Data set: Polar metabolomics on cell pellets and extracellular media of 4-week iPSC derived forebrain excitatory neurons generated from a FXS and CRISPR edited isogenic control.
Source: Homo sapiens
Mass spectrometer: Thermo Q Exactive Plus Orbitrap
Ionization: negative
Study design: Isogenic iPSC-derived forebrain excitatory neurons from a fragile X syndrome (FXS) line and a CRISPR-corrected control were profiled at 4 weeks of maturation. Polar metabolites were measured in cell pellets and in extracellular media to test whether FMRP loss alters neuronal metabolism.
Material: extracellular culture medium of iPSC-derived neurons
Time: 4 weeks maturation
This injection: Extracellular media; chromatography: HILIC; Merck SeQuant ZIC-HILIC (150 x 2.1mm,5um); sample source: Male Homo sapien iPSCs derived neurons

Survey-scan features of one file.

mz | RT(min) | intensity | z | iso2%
187.098 | 4.87 | 1.0e5 | - | -
118.065 | 4.87 | 9.1e4 | - | -
231.089 | 4.87 | 7.8e4 | - | -
160.087 | 4.87 | 7.0e4 | - | -
368.111 | 4.87 | 6.6e4 | - | -
238.073 | 4.87 | 6.3e4 | - | -
285.111 | 4.87 | 6.1e4 | - | -
245.078 | 4.87 | 5.8e4 | - | -
398.087 | 4.87 | 5.7e4 | - | -
221.068 | 4.87 | 5.7e4 | - | -
286.912 | 4.87 | 5.6e4 | - | -
344.136 | 4.87 | 5.2e4 | - | -
109.003 | 4.87 | 5.2e4 | - | -
578.187 | 4.87 | 7.6e4 | - | -
196.062 | 4.89 | 3.0e5 | - | -
339.039 | 4.89 | 1.9e5 | - | -
188.093 | 4.89 | 1.7e5 | - | -
162.055 | 4.89 | 1.6e5 | - | -
151.062 | 4.89 | 1.6e5 | - | -
172.070 | 4.89 | 1.5e5 | - | -
100.003 | 4.89 | 1.4e5 | - | -
149.054 | 4.89 | 1.3e5 | - | -
73.016 | 4.89 | 1.2e5 | - | -
136.990 | 4.89 | 1.2e5 | - | -
230.068 | 4.89 | 1.1e5 | - | -
353.116 | 4.89 | 9.4e4 | - | -
160.070 | 4.89 | 9.1e4 | - | -
187.081 | 4.89 | 8.9e4 | - | -
123.066 | 4.89 | 8.8e4 | - | -
195.067 | 4.89 | 8.8e4 | - | -
170.072 | 4.89 | 8.3e4 | - | -
152.082 | 4.89 | 8.3e4 | - | -
215.068 | 4.89 | 7.5e4 | - | -
124.059 | 4.89 | 7.4e4 | - | -
194.056 | 4.89 | 6.2e4 | - | -
258.100 | 4.89 | 6.1e4 | - | -
356.160 | 4.89 | 5.9e4 | - | -
236.125 | 4.89 | 5.7e4 | - | -
225.078 | 4.89 | 5.2e4 | - | -
99.055 | 4.91 | 8.0e4 | - | -
138.019 | 4.91 | 7.2e4 | - | -
185.027 | 4.91 | 7.1e4 | - | -
227.108 | 4.91 | 6.0e4 | - | -
185.118 | 4.91 | 5.8e4 | - | -
146.024 | 4.94 | 1.5e5 | - | -
515.107 | 4.94 | 7.9e4 | 1 | -
180.041 | 4.94 | 6.1e4 | - | -
267.066 | 4.96 | 2.9e5 | 1 | -
168.077 | 4.96 | 7.8e4 | - | -
336.899 | 4.96 | 7.4e4 | - | -
94.003 | 4.99 | 4.0e5 | - | -
150.030 | 4.99 | 3.8e5 | - | -
152.046 | 4.99 | 3.7e5 | - | -
138.030 | 4.99 | 3.5e5 | - | -
76.003 | 4.99 | 3.4e5 | - | -
117.020 | 4.99 | 3.4e5 | - | -
120.019 | 4.99 | 3.3e5 | - | -
166.061 | 4.99 | 3.3e5 | - | -
164.046 | 4.99 | 3.3e5 | - | -
123.019 | 4.99 | 3.1e5 | - | -
104.024 | 4.99 | 3.0e5 | - | -
228.089 | 4.99 | 2.7e5 | - | -
140.046 | 4.99 | 2.6e5 | - | -
135.067 | 4.99 | 2.5e5 | - | -
100.998 | 4.99 | 2.1e5 | - | -
115.014 | 4.99 | 2.1e5 | - | -
79.029 | 4.99 | 2.1e5 | - | -
154.061 | 4.99 | 1.9e5 | - | -
97.003 | 4.99 | 1.8e5 | - | -
143.035 | 4.99 | 1.7e5 | - | -
118.004 | 4.99 | 1.7e5 | - | -
93.045 | 4.99 | 1.7e5 | - | -
95.060 | 4.99 | 1.6e5 | - | -
76.987 | 4.99 | 1.5e5 | - | -
149.035 | 4.99 | 1.5e5 | - | -
144.019 | 4.99 | 1.5e5 | - | -
167.057 | 4.99 | 1.4e5 | - | -
84.019 | 4.99 | 1.4e5 | - | -
123.030 | 4.99 | 1.2e5 | - | -
160.070 | 4.99 | 1.1e5 | - | -
141.030 | 4.99 | 1.1e5 | - | -
72.992 | 4.99 | 9.9e4 | - | -
130.050 | 4.99 | 9.9e4 | - | -
152.082 | 4.99 | 9.2e4 | - | -
122.054 | 4.99 | 8.3e4 | - | -
249.090 | 4.99 | 8.3e4 | - | -
121.003 | 4.99 | 8.2e4 | - | -
134.054 | 4.99 | 8.1e4 | - | -
127.014 | 4.99 | 8.0e4 | - | -
186.067 | 4.99 | 8.0e4 | - | -
282.111 | 4.99 | 7.6e4 | - | -
310.029 | 4.99 | 7.1e4 | - | -
85.039 | 4.99 | 7.0e4 | - | -
257.079 | 4.99 | 5.7e4 | - | -
167.045 | 4.99 | 5.5e4 | - | -
322.093 | 5.01 | 1.7e5 | 1 | -
147.055 | 5.01 | 1.2e5 | - | -
141.066 | 5.01 | 1.1e5 | - | -
176.093 | 5.01 | 5.6e4 | - | -
257.116 | 5.03 | 1.0e5 | - | -
